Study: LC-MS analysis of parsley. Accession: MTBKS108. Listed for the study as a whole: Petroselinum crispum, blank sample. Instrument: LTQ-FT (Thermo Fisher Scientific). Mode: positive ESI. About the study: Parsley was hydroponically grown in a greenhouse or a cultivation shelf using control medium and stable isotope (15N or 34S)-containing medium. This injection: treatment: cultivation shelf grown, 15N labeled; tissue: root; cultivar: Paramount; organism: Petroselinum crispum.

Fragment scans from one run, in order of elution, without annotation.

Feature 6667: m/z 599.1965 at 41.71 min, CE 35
563.1932 (100), 581.1430 (85), 461.2645 (20), 545.1718 (14), 527.1824 (11), 479.0803 (7), 485.2703 (5), 515.2305 (4)

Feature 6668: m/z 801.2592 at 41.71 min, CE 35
765.0445 (100), 559.2628 (34), 311.1324 (34), 323.1691 (28), 735.2346 (19), 541.3245 (12), 523.2955 (11), 766.0034 (11), 325.0934 (10), 340.6589 (7), 279.2850 (6), 764.0150 (6), 291.2941 (5), 670.9158 (4)

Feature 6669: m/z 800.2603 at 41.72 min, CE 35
765.0411 (100), 559.2809 (32), 311.3166 (29), 323.0984 (23), 735.1595 (19), 541.1811 (15), 341.2284 (13), 279.2141 (10), 781.5723 (9), 790.7756 (8), 667.3899 (8), 570.9808 (7), 523.1505 (7), 558.6576 (6)

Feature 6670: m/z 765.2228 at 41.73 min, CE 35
748.7203 (100), 739.5895 (48), 457.2252 (43), 691.0168 (40), 637.4376 (31), 585.1959 (31), 323.2182 (30), 753.1260 (29), 749.7175 (29), 312.2672 (24), 654.2866 (22), 721.1227 (22), 697.6008 (21), 604.1797 (20)

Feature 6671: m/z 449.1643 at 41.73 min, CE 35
431.2346 (100), 413.2377 (20), 430.2227 (19), 439.3797 (11), 375.1414 (10), 311.1790 (10), 181.1916 (9), 403.2672 (9), 301.1653 (8), 395.3620 (8), 440.3530 (8), 299.0710 (6), 411.6668 (6), 325.2879 (5)

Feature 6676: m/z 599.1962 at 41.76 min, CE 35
563.2341 (100), 581.1458 (82), 461.1938 (23), 527.1512 (13), 545.1771 (12), 479.0899 (9), 485.2172 (6), 515.1652 (5)

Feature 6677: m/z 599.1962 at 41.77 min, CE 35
581.1723 (100), 563.2490 (90), 461.1981 (16), 564.3190 (12), 582.1797 (11), 527.1691 (8), 479.1707 (8), 545.2291 (7)

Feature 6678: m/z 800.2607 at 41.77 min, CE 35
765.0872 (100), 559.2725 (48), 311.1754 (45), 735.1559 (31), 323.1544 (19), 764.2865 (18), 325.2888 (14), 589.3865 (13), 251.0973 (9), 419.1841 (9), 670.4166 (9), 664.9818 (8), 341.0107 (7), 541.3294 (7)

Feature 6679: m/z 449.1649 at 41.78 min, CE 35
431.1857 (100), 413.1969 (34), 440.2867 (18), 430.3114 (13), 311.1325 (12), 180.9782 (10), 319.1804 (9), 405.3448 (7), 407.9418 (6), 287.1271 (6), 343.0497 (6), 410.7129 (6), 384.0235 (6), 361.3633 (6)

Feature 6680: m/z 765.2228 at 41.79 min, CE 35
749.3973 (100), 600.4585 (70), 459.1994 (58), 561.2296 (48), 605.3599 (42), 728.3569 (42), 323.3316 (37), 559.3144 (35), 436.2475 (31), 563.6141 (29), 560.0543 (29), 703.1575 (29), 325.3307 (26), 635.1978 (26)

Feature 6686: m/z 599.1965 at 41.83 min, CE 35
563.2270 (100), 581.1429 (99), 461.1943 (18), 582.2263 (12), 564.2911 (10), 479.1414 (9), 527.1705 (8), 545.2044 (8), 485.3334 (4), 515.1104 (4)

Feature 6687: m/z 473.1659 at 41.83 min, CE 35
265.0703 (100), 427.1104 (78), 429.2722 (73), 455.2507 (38), 321.0440 (32), 387.2099 (31), 260.8731 (18), 428.2406 (18), 426.3917 (16), 454.2854 (13), 437.0774 (12), 311.2349 (11), 413.0873 (11), 369.0997 (11)
